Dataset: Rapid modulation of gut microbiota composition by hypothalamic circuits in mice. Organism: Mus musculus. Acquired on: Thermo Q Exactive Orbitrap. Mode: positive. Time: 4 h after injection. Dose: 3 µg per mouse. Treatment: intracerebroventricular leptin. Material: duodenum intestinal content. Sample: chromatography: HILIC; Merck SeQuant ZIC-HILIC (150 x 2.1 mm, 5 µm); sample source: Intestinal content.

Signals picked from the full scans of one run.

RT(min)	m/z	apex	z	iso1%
8.99	171.1490	2.7e5	-	-
9.04	233.1492	1.4e6	-	-
9.04	630.3079	1.1e6	-	-
9.04	659.3390	2.5e5	1	42
9.04	171.1126	2.3e5	-	-
9.04	647.3358	1.9e5	-	-
9.04	357.3549	8.4e4	-	-
9.04	83.0493	6.5e4	-	-
9.10	276.1339	3.5e5	-	-
9.10	508.3397	3.4e5	-	-
9.10	119.0895	2.6e5	-	-
9.10	433.2654	2.2e5	-	-
9.10	132.0654	7.7e4	-	-
9.15	155.0685	1.5e6	-	-
9.15	104.0528	9.0e5	-	-
9.15	86.0963	7.0e5	-	-
9.15	151.0578	6.7e5	-	-
9.15	134.0350	4.2e5	-	-
9.15	350.1735	4.1e5	-	-
9.15	512.3069	3.4e5	-	-
9.15	83.0810	3.1e5	-	-
9.15	822.4015	1.7e5	-	-
9.15	81.0642	5.6e4	-	-
9.21	172.0966	1.3e6	-	-
9.21	177.0433	5.9e5	-	-
9.21	102.0549	4.5e5	-	-
9.21	130.0497	1.8e5	-	-
9.21	166.0722	1.3e5	-	-
9.21	106.0517	7.6e4	-	-
9.26	267.1334	9.8e5	-	-
9.26	274.1756	8.0e5	-	-
9.26	286.1756	7.8e5	1	14
9.26	486.2913	5.6e5	-	-
9.26	304.1861	4.8e5	-	-
9.26	198.0970	3.6e5	-	-
9.26	532.2967	2.8e5	-	-
9.26	489.2706	2.7e5	-	-
9.26	358.1964	2.3e5	-	-
9.26	250.1280	2.2e5	-	-
9.26	474.2915	1.3e5	-	-
9.26	213.9827	9.9e4	-	-
9.26	168.0653	9.3e4	-	-
9.26	172.9562	9.0e4	-	-
9.26	145.0971	8.6e4	-	-
9.26	393.2125	8.2e4	-	-
9.26	212.1490	6.5e4	-	-
9.26	169.0969	5.1e4	-	-
9.31	202.1184	1.5e6	-	-
9.31	74.0964	1.1e6	-	-
9.31	297.1440	6.8e5	1	12
9.31	344.1633	6.5e5	-	-
9.31	470.3329	4.3e5	-	-
9.31	470.2963	3.9e5	-	-
9.31	72.0808	3.8e5	-	-
9.31	371.2283	3.8e5	-	-
9.31	60.0810	3.5e5	-	-
9.31	461.2602	3.1e5	-	-
9.31	247.1107	1.6e5	-	-
9.31	352.1862	1.6e5	-	-
9.31	117.1023	1.2e5	-	-
9.31	176.1279	1.1e5	-	-
9.31	488.2704	9.7e4	-	-
9.31	444.2809	8.8e4	-	-
9.31	270.1333	6.8e4	-	-
9.37	357.2126	6.0e5	-	-
9.37	401.2386	4.4e5	-	-
9.37	318.1475	4.2e5	-	-
9.37	281.1490	3.6e5	-	-
9.37	121.0990	3.4e5	-	-
9.37	363.1687	2.2e5	-	-
9.37	513.3038	1.4e5	-	-
9.37	120.1089	1.3e5	-	-
9.37	129.0657	1.1e5	-	-
9.37	300.2012	9.8e4	-	-
9.37	120.1102	9.3e4	-	-
9.37	421.2102	8.1e4	-	-
9.37	717.3334	7.3e4	-	-
9.37	84.0442	4.5e4	-	-
9.42	120.0656	1.3e6	-	-
9.42	167.0483	1.1e6	-	-
9.42	477.2814	1.1e6	1	22
9.42	144.0654	5.7e5	-	-
9.42	120.0974	4.4e5	-	-
9.42	217.1544	4.3e5	-	-
9.42	271.1396	2.9e5	-	-
9.47	434.2061	1.4e6	-	-
9.47	90.0549	1.0e6	-	-
9.47	128.0817	8.6e5	-	-
9.47	389.2389	5.2e5	1	17
9.47	423.2595	4.8e5	1	30
9.47	119.0894	4.5e5	-	-
9.47	446.2603	4.4e5	-	-
9.47	86.0599	3.8e5	-	-
9.47	129.1021	3.5e5	-	-
9.47	111.0553	2.6e5	-	-
9.47	442.2651	1.6e5	-	-
9.47	128.0705	1.4e5	-	-
9.47	633.3450	1.3e5	-	-
9.47	108.0574	1.0e5	-	-
9.47	501.3029	8.2e4	-	-
9.47	516.3008	8.1e4	-	-
9.47	95.0562	6.2e4	-	-
9.47	112.0757	5.8e4	-	-
9.53	74.0600	1.4e6	-	-
9.53	215.1388	1.2e6	1	13
9.53	144.9821	1.1e6	1	5
9.53	377.1845	1.0e6	1	15
9.53	182.9850	7.8e5	-	-
9.53	176.1643	7.5e5	-	-
9.53	614.3507	4.5e5	-	-
9.53	417.2336	4.3e5	-	-
9.53	397.2440	3.5e5	-	-
9.53	330.2018	2.9e5	-	-
9.53	460.2759	2.6e5	-	-
9.53	136.0968	2.0e5	-	-
9.53	132.1069	1.7e5	-	-
9.53	346.1967	1.7e5	-	-
9.53	527.3179	1.4e5	-	-
9.53	521.5113	1.4e5	-	-
9.53	195.1226	1.3e5	-	-
9.53	143.0813	1.0e5	-	-
9.53	224.0115	1.0e5	-	-
9.53	85.0276	1.0e5	-	-
9.53	212.0736	9.8e4	-	-
9.53	391.1983	9.3e4	-	-
9.53	75.0998	5.8e4	-	-
9.53	96.0443	5.3e4	-	-
9.58	145.1335	1.3e6	1	13
9.58	295.1283	6.6e5	1	13
9.58	462.2344	3.9e5	-	-
9.58	543.3137	3.7e5	-	-
9.58	350.1712	3.1e5	-	-
9.58	613.3548	2.9e5	-	-
9.58	380.2286	2.1e5	-	-
9.58	115.0866	1.7e5	-	-
9.58	96.0808	1.6e5	-	-
9.58	402.2334	1.1e5	-	-
9.58	85.0670	1.1e5	-	-
9.58	333.1844	7.0e4	-	-
9.58	80.0368	6.9e4	-	-
9.58	447.2232	5.9e4	-	-
9.58	378.1659	5.8e4	-	-
9.63	387.2232	1.2e6	1	19
9.63	159.1126	7.4e5	-	-
9.63	136.0426	7.0e5	-	-
9.63	644.3607	4.0e5	1	45
9.63	247.1285	3.9e5	-	-
9.63	500.3071	3.6e5	-	-
9.63	416.2496	3.0e5	-	-
9.63	605.3282	2.8e5	-	-
9.63	125.1064	2.6e5	-	-
9.63	318.1655	2.4e5	-	-
9.63	292.1320	1.9e5	-	-
9.63	382.1963	1.8e5	-	-
9.63	92.0022	1.4e5	-	-
9.63	305.1897	9.4e4	-	-
9.63	115.0632	7.1e4	-	-
9.63	179.0483	6.3e4	-	-
9.63	158.0964	6.2e4	-	-
9.69	233.1493	1.4e6	-	-
9.69	520.2765	4.2e5	-	-
9.69	587.3395	2.6e5	-	-
9.69	703.3184	1.7e5	1	53
9.69	201.1231	1.4e5	-	-
9.69	431.2491	1.2e5	-	-
9.69	106.0521	9.0e4	-	-
9.69	474.2556	8.8e4	-	-
9.69	217.1181	7.3e4	-	-
9.74	359.2282	1.0e6	1	17
9.74	336.1582	8.4e5	-	-
9.74	472.2760	7.5e5	-	-
9.74	272.1600	7.3e5	-	-
9.74	83.0629	6.4e5	-	-
9.74	376.1859	6.1e5	-	-
9.74	361.2075	5.4e5	-	-
9.74	490.2864	4.3e5	-	-
9.74	122.0964	3.5e5	-	-
9.74	187.1076	2.7e5	-	-
9.74	458.2605	2.6e5	-	-
9.74	399.2707	2.1e5	-	-
9.74	415.2660	1.4e5	-	-
9.74	141.1022	1.3e5	-	-
9.74	536.2711	1.2e5	-	-
9.74	464.2165	1.2e5	-	-
9.74	173.1284	9.6e4	-	-
9.74	151.0964	9.0e4	-	-
9.74	488.2497	8.9e4	-	-
9.74	126.0549	7.5e4	-	-
9.74	81.0643	6.6e4	-	-
9.74	180.1018	5.9e4	-	-
9.80	74.0964	1.2e6	-	-
9.80	122.0268	1.0e6	-	-
9.80	343.1971	8.1e5	1	16
9.80	294.1444	6.8e5	-	-
9.80	116.0818	6.7e5	-	-
9.80	146.9802	4.9e5	-	-
9.80	88.0757	4.6e5	-	-
9.80	332.1810	3.7e5	-	-
9.80	88.0392	3.3e5	-	-
9.80	331.1969	3.3e5	-	-
9.80	334.1967	2.6e5	-	-
9.80	139.0501	2.4e5	-	-
9.80	413.2388	2.3e5	-	-
9.80	348.1582	2.3e5	-	-
9.80	142.1226	2.2e5	-	-
9.80	371.2644	2.0e5	-	-
9.80	129.0658	1.9e5	-	-
9.80	409.2438	1.6e5	-	-
9.80	547.3080	1.3e5	-	-
9.80	389.2025	1.3e5	-	-
9.80	332.1701	1.2e5	-	-
9.80	492.2452	1.1e5	-	-
9.80	146.0810	1.0e5	-	-
9.80	225.0979	9.9e4	-	-
9.80	502.2865	9.9e4	-	-
9.80	136.0868	9.6e4	-	-
9.80	441.2163	8.0e4	-	-
9.80	126.0340	7.5e4	-	-
9.80	705.3590	7.4e4	-	-
9.80	123.0854	7.2e4	-	-
9.80	107.0602	4.7e4	-	-
9.85	203.1389	1.5e6	-	-
9.85	290.1705	1.0e6	-	-
9.85	587.3030	6.4e5	-	-
9.85	447.2444	4.4e5	-	-
9.85	430.2652	3.8e5	-	-
9.85	177.0868	3.4e5	-	-
9.85	306.1442	2.8e5	-	-
9.85	531.3123	2.2e5	-	-
9.85	81.0473	1.5e5	-	-
9.85	454.2654	1.2e5	-	-
9.85	173.0919	1.1e5	-	-
9.85	457.2436	9.6e4	-	-
9.85	555.3123	8.4e4	-	-
9.85	100.1120	6.3e4	-	-
9.90	191.1047	1.4e6	-	-
9.90	324.1550	7.9e5	-	-
9.90	317.1814	6.5e5	-	-
9.90	531.2772	4.4e5	-	-
9.90	121.0646	3.8e5	-	-
9.90	344.1811	1.5e5	-	-
9.90	428.2495	1.4e5	-	-
9.90	92.0368	5.8e4	-	-
9.96	388.2178	4.7e5	-	-
9.96	414.2336	3.7e5	-	-
9.96	419.2503	1.5e5	-	-
10.01	118.0957	1.3e6	-	-
10.01	118.0655	6.3e5	-	-
10.01	67.0418	5.6e5	-	-
10.01	231.1448	5.0e5	-	-
10.01	258.1919	2.6e5	-	-
10.01	329.3238	1.1e5	-	-
10.06	230.1861	1.3e6	-	-
10.06	253.1178	5.5e5	-	-
10.06	156.0420	5.1e5	-	-
10.06	176.1392	3.8e5	-	-
10.06	282.1192	3.5e5	-	-
10.06	197.0008	2.0e5	-	-
10.11	533.3250	5.5e5	-	-
10.11	177.1344	5.5e5	-	-
10.11	114.0915	5.3e5	-	-
10.11	226.1183	8.9e4	-	-
10.17	317.1815	1.1e6	1	13
10.17	145.1083	3.0e5	-	-
10.17	233.1494	2.5e5	-	-
10.17	152.0704	2.4e5	-	-
10.22	75.0756	1.4e6	-	-
10.22	60.0559	1.1e6	-	-
10.22	161.0919	5.2e5	-	-
10.22	444.2442	1.8e5	-	-
10.22	383.2284	9.0e4	-	-
10.22	300.2008	5.0e4	-	-
10.27	76.0757	1.1e6	-	-
10.27	64.0159	1.1e6	-	-
10.27	407.1589	7.0e5	-	-
10.27	115.0866	6.9e5	-	-
10.27	67.0418	6.1e5	-	-
10.27	246.1444	5.9e5	-	-
10.27	132.0957	2.6e5	-	-
10.27	347.1920	1.8e5	-	-
10.27	417.2336	1.5e5	-	-
10.27	202.1184	1.5e5	-	-
10.27	184.9854	7.4e4	-	-
10.27	89.0708	4.9e4	-	-
10.32	141.0657	1.6e6	-	-
10.32	128.0705	1.4e6	-	-
10.32	79.9897	1.3e6	-	-
10.32	468.3177	1.0e6	1	29
10.32	196.0967	8.6e5	-	-
10.32	79.0291	7.8e5	-	-
10.32	334.1392	7.6e5	-	-
10.32	108.0681	6.8e5	-	-
10.32	104.0735	6.0e5	-	-
10.32	290.1705	4.7e5	-	-
10.32	62.0602	3.9e5	-	-
10.32	116.1069	3.7e5	-	-
10.32	318.1654	3.3e5	-	-
10.32	247.1285	3.2e5	-	-
10.32	387.2594	1.9e5	-	-
10.32	460.2762	1.4e5	-	-
10.32	458.2603	1.2e5	-	-
10.32	454.2657	1.2e5	-	-
10.32	127.0864	1.1e5	-	-
10.32	555.3126	9.9e4	-	-
10.32	168.1229	9.6e4	-	-
10.32	146.0922	9.0e4	-	-
10.32	85.0671	6.5e4	-	-
10.32	357.3548	6.1e4	-	-
10.32	432.2794	4.9e4	-	-
10.38	515.2816	6.0e5	1	21
10.38	446.2239	5.0e5	-	-
10.38	373.2074	4.0e5	-	-
10.38	66.0340	3.0e5	-	-
10.38	82.0417	2.2e5	-	-
10.38	389.2023	1.7e5	-	-
10.38	391.2178	1.6e5	-	-
10.38	280.1287	1.4e5	-	-
10.38	343.1972	1.0e5	-	-
10.38	274.0221	1.0e5	-	-
10.38	400.2181	9.6e4	-	-
10.38	440.3366	9.6e4	-	-
10.38	68.0496	9.5e4	-	-
10.38	69.0448	7.9e4	-	-
10.38	156.1382	7.8e4	-	-
10.38	136.0868	7.7e4	-	-
10.38	306.2786	5.0e4	-	-
10.43	86.0963	1.2e6	-	-
10.43	106.0862	5.5e5	-	-
10.43	320.1811	2.2e5	-	-
10.43	331.1968	1.9e5	-	-
10.43	80.0495	1.8e5	-	-
10.43	97.0396	5.1e4	-	-
10.49	267.1334	7.3e5	-	-
10.49	357.2491	7.1e5	-	-
10.49	127.0502	5.1e5	-	-
10.49	96.0637	4.8e5	-	-
10.49	616.3298	4.1e5	-	-
10.49	85.0264	1.8e5	-	-
10.54	74.0964	1.4e6	-	-
10.54	162.1257	1.4e6	-	-
10.54	162.1301	7.2e5	-	-
10.54	162.0940	7.0e5	-	-
10.54	219.0797	6.2e5	-	-
10.54	60.0807	5.2e5	-	-
10.54	162.0913	5.0e5	-	-
10.54	200.1642	3.2e5	-	-
10.54	92.0024	1.8e5	-	-
10.54	82.0526	1.4e5	-	-
10.54	375.1871	1.4e5	-	-
10.54	234.1487	1.2e5	-	-
10.54	110.0600	8.2e4	-	-
10.59	105.0423	1.3e6	-	-
10.59	184.0940	7.6e5	-	-
10.59	138.1157	6.3e5	-	-
10.59	144.0653	5.5e5	-	-
10.59	92.1102	4.3e5	-	-
10.59	276.1552	4.0e5	-	-
10.59	133.0988	3.7e5	-	-
10.59	158.1172	3.6e5	-	-
10.59	77.0912	3.4e5	-	-
10.59	172.1329	3.2e5	-	-
10.59	88.1120	3.1e5	-	-
10.59	100.1116	2.9e5	-	-
10.59	213.1232	2.8e5	-	-
10.59	186.1487	2.4e5	-	-
10.59	432.2445	2.3e5	-	-
10.59	130.1226	1.6e5	-	-
10.59	152.0647	1.5e5	-	-
10.59	123.0854	1.3e5	-	-
10.59	136.0425	1.2e5	-	-
10.59	81.0643	7.1e4	-	-
10.59	80.0368	6.7e4	-	-
10.64	162.1235	1.4e6	-	-
10.64	246.1445	1.4e6	-	-
10.64	219.1336	1.3e6	-	-
10.64	303.1661	8.8e5	-	-
10.64	162.0990	8.2e5	-	-
10.64	260.1600	4.4e5	-	-
10.64	162.1355	2.9e5	-	-
10.64	284.1600	2.0e5	-	-
10.64	128.1070	1.2e5	-	-
10.64	128.0816	8.2e4	-	-
10.70	162.1690	1.6e6	-	-
10.70	94.0525	6.7e5	-	-
10.70	116.0684	4.4e5	-	-
10.70	176.1281	2.6e5	-	-
10.70	129.0658	1.1e5	-	-
10.70	119.0926	7.5e4	-	-
10.75	117.0657	1.2e6	-	-
10.75	132.0964	6.3e5	-	-
10.75	134.1061	3.3e5	-	-
10.75	80.0083	3.2e5	-	-
10.75	206.1173	2.9e5	-	-
10.75	140.9948	2.4e5	-	-
10.75	104.0528	1.4e5	-	-
10.75	139.9146	1.4e5	-	-
10.75	118.0920	1.1e5	-	-
10.80	137.0457	1.3e6	-	-
10.80	70.0652	1.0e6	-	-
10.80	133.0317	9.1e5	-	-
